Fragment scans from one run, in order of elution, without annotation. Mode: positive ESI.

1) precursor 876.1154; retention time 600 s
157.121 14
593.281 19
594.271 25
855.586 20
856.595 12
872.574 100
873.084 41
873.588 59
874.095 33
874.614 16

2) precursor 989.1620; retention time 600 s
81.032 5
87.044 9
965.653 5
966.171 5
966.663 5
985.198 3
986.183 22
986.686 27
987.187 25
989.165 100

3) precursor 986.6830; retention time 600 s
87.045 61
365.132 26
965.665 55
966.153 40
966.668 21
967.148 26
983.704 34
984.195 25
984.721 21
986.684 100

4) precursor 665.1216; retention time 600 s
81.030 66
87.042 81
117.090 100
175.132 57
186.120 47
244.166 43
247.828 62
261.171 44
365.141 42
663.451 59

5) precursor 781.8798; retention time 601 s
117.091 71
409.266 66
447.299 84
467.308 78
496.330 100
525.354 59
563.379 63
621.416 75
679.457 64
738.493 56

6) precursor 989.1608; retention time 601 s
81.031 2
87.044 13
203.127 4
965.652 7
966.161 10
966.660 7
986.187 16
986.689 18
987.192 13
989.163 100

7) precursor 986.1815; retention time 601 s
87.042 65
299.148 16
783.544 20
784.219 23
965.665 34
966.166 40
966.643 18
983.690 25
984.206 31
986.189 100

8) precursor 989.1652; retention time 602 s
87.044 14
175.135 4
399.236 3
965.651 7
966.161 9
966.671 3
986.181 25
986.692 37
987.191 25
989.166 100

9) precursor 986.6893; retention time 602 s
87.044 100
203.132 21
337.105 18
937.150 13
965.663 33
966.165 30
966.643 12
983.687 13
984.211 47
986.681 90

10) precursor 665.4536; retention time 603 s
81.031 100
87.043 84
117.089 83
247.831 54
257.167 43
651.441 43
651.768 49
663.430 49
663.471 56
665.462 71

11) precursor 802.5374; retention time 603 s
87.042 25
145.088 9
737.495 8
783.547 19
783.882 30
799.570 9
800.057 8
800.558 29
800.892 36
802.535 100

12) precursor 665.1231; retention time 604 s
87.042 100
99.082 35
117.091 26
175.129 40
186.121 48
203.130 36
258.162 31
662.462 28
663.399 31
663.453 60

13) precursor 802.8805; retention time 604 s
87.045 21
783.541 12
783.889 10
784.205 10
799.227 13
800.030 8
800.546 21
800.891 32
801.228 52
802.877 100

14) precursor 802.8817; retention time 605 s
87.044 25
233.169 9
331.169 8
783.543 18
783.869 22
800.236 14
800.564 30
800.883 14
801.221 20
802.872 100

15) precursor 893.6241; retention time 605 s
255.161 8
783.874 13
841.590 11
842.260 10
889.650 10
891.139 17
891.631 8
891.671 9
892.114 9
893.623 100

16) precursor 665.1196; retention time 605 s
87.043 100
101.096 32
175.133 40
186.122 37
306.200 35
325.217 24
385.286 24
467.311 30
563.374 25
663.466 30

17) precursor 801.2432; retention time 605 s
287.178 38
295.848 39
331.211 45
353.895 54
365.139 45
683.587 34
783.542 69
799.234 72
799.541 42
801.233 100

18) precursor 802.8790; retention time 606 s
87.043 17
99.079 8
783.553 13
783.872 12
784.210 13
799.244 10
800.554 45
800.886 35
801.227 41
802.882 100

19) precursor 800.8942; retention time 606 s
87.044 49
337.101 46
496.328 17
744.835 18
783.536 20
783.880 18
798.530 25
798.926 26
799.227 29
800.894 100

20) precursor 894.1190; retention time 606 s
157.122 28
175.132 13
337.106 12
584.402 12
841.586 21
872.593 12
891.148 32
891.644 25
892.152 23
894.124 100

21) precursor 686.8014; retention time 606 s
87.045 42
175.133 63
264.170 79
285.170 39
291.218 41
337.109 38
680.454 43
683.445 100
684.504 87
685.159 47

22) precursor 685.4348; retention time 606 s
87.043 18
117.090 17
119.100 9
215.144 8
247.822 7
380.238 7
525.351 8
679.870 8
682.140 7
685.439 100

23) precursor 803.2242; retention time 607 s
87.044 13
115.075 10
447.295 10
783.554 23
783.889 28
800.555 35
800.883 30
801.229 36
801.561 19
803.221 100

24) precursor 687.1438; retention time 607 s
81.032 14
87.042 11
186.124 11
374.271 9
570.068 9
684.480 14
684.968 12
685.383 13
685.442 100
687.134 67

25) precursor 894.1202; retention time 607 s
81.031 16
87.045 18
659.468 9
783.540 9
841.605 14
841.908 10
842.582 9
891.644 21
892.128 13
894.130 100

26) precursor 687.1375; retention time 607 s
117.089 11
228.207 8
229.143 11
273.193 8
667.465 8
683.945 8
685.146 14
685.442 100
685.497 18
687.135 69

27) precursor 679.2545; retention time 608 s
337.048 3
337.104 54
338.108 12
365.136 100
366.140 22
367.149 3
675.953 4
676.786 3
677.410 15
677.481 4

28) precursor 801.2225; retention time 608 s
87.042 46
117.091 41
409.271 21
783.533 40
783.881 29
795.556 27
798.485 22
799.241 24
799.559 50
801.229 100

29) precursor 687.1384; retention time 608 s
81.032 9
117.090 12
175.135 9
206.142 8
267.180 7
291.214 7
679.462 8
684.452 19
685.438 100
687.134 69

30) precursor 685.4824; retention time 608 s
117.086 63
215.148 96
267.181 66
313.194 61
316.199 63
337.085 63
340.129 59
368.145 59
679.453 100
683.444 85

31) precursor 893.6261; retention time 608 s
157.120 32
360.240 10
681.923 10
783.874 18
813.607 13
890.639 12
890.931 11
891.130 19
891.652 18
893.624 100

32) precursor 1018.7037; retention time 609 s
87.044 12
337.107 16
783.550 12
989.691 13
994.679 17
995.190 12
1015.711 20
1016.183 11
1016.720 13
1018.703 100

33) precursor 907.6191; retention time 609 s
233.176 12
337.104 13
533.337 11
864.573 12
903.125 11
903.635 14
904.638 13
905.138 21
905.625 17
907.621 100

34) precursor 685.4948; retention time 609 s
81.029 56
87.045 50
175.134 44
186.121 100
229.146 48
233.175 63
305.878 41
337.098 74
345.241 57
685.499 97

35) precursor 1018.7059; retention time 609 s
87.042 13
175.133 11
989.178 9
995.201 10
1015.198 13
1015.711 13
1016.212 15
1016.250 18
1016.708 25
1018.701 100

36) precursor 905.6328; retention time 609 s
99.084 23
863.568 16
872.577 16
885.126 16
901.602 36
902.104 100
902.613 54
903.143 26
903.619 26
905.630 28

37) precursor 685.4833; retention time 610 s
87.044 48
117.090 100
175.134 69
267.174 36
273.188 65
306.206 47
337.106 30
456.416 29
683.471 38
683.952 45

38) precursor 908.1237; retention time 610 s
87.045 14
337.104 11
365.137 9
864.592 9
885.116 13
903.625 15
904.633 20
905.138 25
905.637 17
908.121 100

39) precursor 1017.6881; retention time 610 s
87.042 10
337.114 12
365.134 7
496.451 7
845.949 9
958.358 8
995.704 9
1015.199 10
1015.720 20
1017.680 100

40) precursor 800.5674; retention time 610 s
81.031 21
87.044 54
200.126 29
381.949 16
438.286 28
583.404 18
583.905 18
737.492 24
783.546 16
800.556 100

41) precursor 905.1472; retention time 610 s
879.090 22
879.593 33
884.622 20
885.634 23
901.602 74
902.109 100
902.613 95
903.116 35
903.634 36
905.136 61

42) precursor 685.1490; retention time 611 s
81.029 66
87.044 99
117.091 100
215.145 94
244.169 77
267.181 72
273.189 65
337.109 97
366.139 87
685.144 99

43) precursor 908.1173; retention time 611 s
87.044 8
337.103 17
554.370 8
884.622 13
904.628 15
905.133 36
905.651 30
906.134 11
906.165 10
908.117 100

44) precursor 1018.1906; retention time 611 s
87.045 10
319.210 7
337.100 10
994.676 11
1015.210 13
1015.705 28
1015.987 7
1016.177 12
1016.242 10
1018.185 100

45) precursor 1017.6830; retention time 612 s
87.043 15
99.080 5
341.192 5
966.145 6
994.671 6
995.187 6
1015.206 27
1015.718 28
1016.057 5
1017.680 100

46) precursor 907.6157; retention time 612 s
802.884 9
884.618 9
885.112 23
885.605 12
903.629 16
904.118 9
904.609 17
905.131 22
905.631 43
907.618 100

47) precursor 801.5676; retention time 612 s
87.045 60
117.091 68
267.171 43
409.267 40
429.283 54
737.499 53
795.551 42
799.573 60
799.915 97
801.576 100

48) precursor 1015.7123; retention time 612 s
87.046 57
99.082 32
476.299 36
931.121 32
994.679 40
995.157 71
995.671 34
1013.250 32
1014.136 33
1015.719 100

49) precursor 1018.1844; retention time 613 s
87.044 4
88.047 3
994.677 4
995.667 2
1014.221 2
1015.204 26
1015.638 2
1015.709 37
1016.220 25
1018.183 100

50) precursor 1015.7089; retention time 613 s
87.043 47
203.127 26
337.102 24
417.250 13
965.681 12
994.693 18
995.073 12
995.179 16
998.636 13
1015.709 100

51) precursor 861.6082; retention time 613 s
117.090 15
583.407 16
802.880 22
803.209 18
858.605 30
858.918 21
859.267 20
859.604 34
859.724 15
861.598 100

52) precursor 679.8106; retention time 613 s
117.092 2
200.119 2
215.146 4
337.104 53
338.113 6
339.108 3
365.137 100
366.138 18
676.780 3
677.411 18

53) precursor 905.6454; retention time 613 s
853.574 28
856.097 27
863.618 27
885.618 26
901.588 53
902.099 83
902.502 28
902.611 100
903.108 76
903.623 64

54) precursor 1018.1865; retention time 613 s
87.042 6
203.125 5
418.252 3
995.175 4
1015.207 31
1015.705 31
1016.102 3
1016.204 22
1016.381 3
1018.185 100

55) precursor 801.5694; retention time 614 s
87.044 30
117.090 27
302.208 19
325.224 27
438.295 18
467.813 17
496.840 17
525.358 17
783.868 20
801.568 100

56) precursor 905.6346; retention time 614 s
621.409 17
884.615 22
885.099 24
901.601 77
902.090 89
902.607 100
903.099 34
903.148 47
903.650 50
905.636 34

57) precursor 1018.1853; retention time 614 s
87.044 12
203.127 3
337.102 3
994.679 8
995.182 9
995.684 9
1015.205 14
1015.709 22
1016.210 13
1018.186 100

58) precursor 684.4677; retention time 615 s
87.044 100
117.090 65
175.137 53
186.123 58
200.121 47
233.174 54
313.197 43
337.100 51
664.466 46
681.450 44

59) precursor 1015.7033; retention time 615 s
87.043 46
117.089 11
145.085 16
203.127 23
994.697 24
995.177 25
995.687 26
1012.729 19
1013.239 17
1015.700 100

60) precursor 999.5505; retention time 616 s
337.105 100
338.106 17
339.111 3
685.381 2
685.434 18
686.442 9
687.440 2
861.573 1
996.671 2
999.537 1

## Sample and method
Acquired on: maXis
Study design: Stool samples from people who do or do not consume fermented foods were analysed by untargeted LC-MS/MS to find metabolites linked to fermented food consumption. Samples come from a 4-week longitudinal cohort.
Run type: blank
Title: Danone fermentation study
